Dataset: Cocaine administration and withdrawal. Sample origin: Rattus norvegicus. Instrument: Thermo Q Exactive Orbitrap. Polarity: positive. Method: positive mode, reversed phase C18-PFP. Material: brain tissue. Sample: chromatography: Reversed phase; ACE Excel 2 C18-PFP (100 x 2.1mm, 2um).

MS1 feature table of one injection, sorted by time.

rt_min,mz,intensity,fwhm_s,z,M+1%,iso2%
2.30,612.5,1.4e5,3,1,17,-
2.31,459.6,3.3e5,3,-,-,-
2.31,367.9,1.4e5,3,1,11,-
2.35,372.8,1.6e5,2,1,14,-
2.36,130.2,2.2e6,2,1,10,-
2.41,146.2,1.3e5,2,-,-,-
2.44,626.1,1.4e5,2,1,20,-
2.47,300.1,5.3e5,2,1,17,-
2.47,596.2,4.2e5,2,1,39,6
2.47,114.2,4.0e5,3,1,13,-
2.47,96.0,2.2e5,3,-,-,-
2.47,224.1,6.8e5,2,1,12,7
2.47,237.1,1.8e5,2,1,16,-
2.47,651.4,1.5e5,2,1,19,-
2.47,477.2,1.4e5,2,1,32,-
2.49,227.2,3.3e5,19,-,-,-
2.50,360.1,1.4e5,2,-,-,-
2.54,198.1,2.6e5,2,-,-,-
2.54,598.3,2.4e5,3,-,-,-
2.54,402.5,1.6e5,3,-,-,-
2.55,197.1,7.5e5,2,-,-,-
2.55,536.2,2.8e5,3,-,-,-
2.55,598.0,1.6e5,3,-,-,-
2.55,552.7,2.2e5,3,1,18,6
2.55,416.1,2.1e5,3,1,37,19
2.57,169.2,9.5e6,2,-,-,-
2.57,186.0,2.7e6,2,-,-,-
2.57,170.2,2.2e6,2,1,12,-
2.57,336.8,1.1e6,2,-,-,-
2.57,187.0,7.0e5,2,1,13,-
2.57,359.0,5.2e5,2,-,-,-
2.57,337.9,4.3e5,2,1,27,6
2.57,360.0,2.8e5,2,1,36,26
2.57,191.2,2.3e5,2,-,-,-
2.57,358.1,2.0e5,2,-,-,-
2.57,447.0,2.0e5,2,-,-,-
2.57,447.8,1.6e5,2,1,48,-
2.57,356.1,1.3e5,2,-,-,-
2.57,168.3,1.9e6,2,-,-,-
2.58,352.7,6.1e5,2,1,27,10
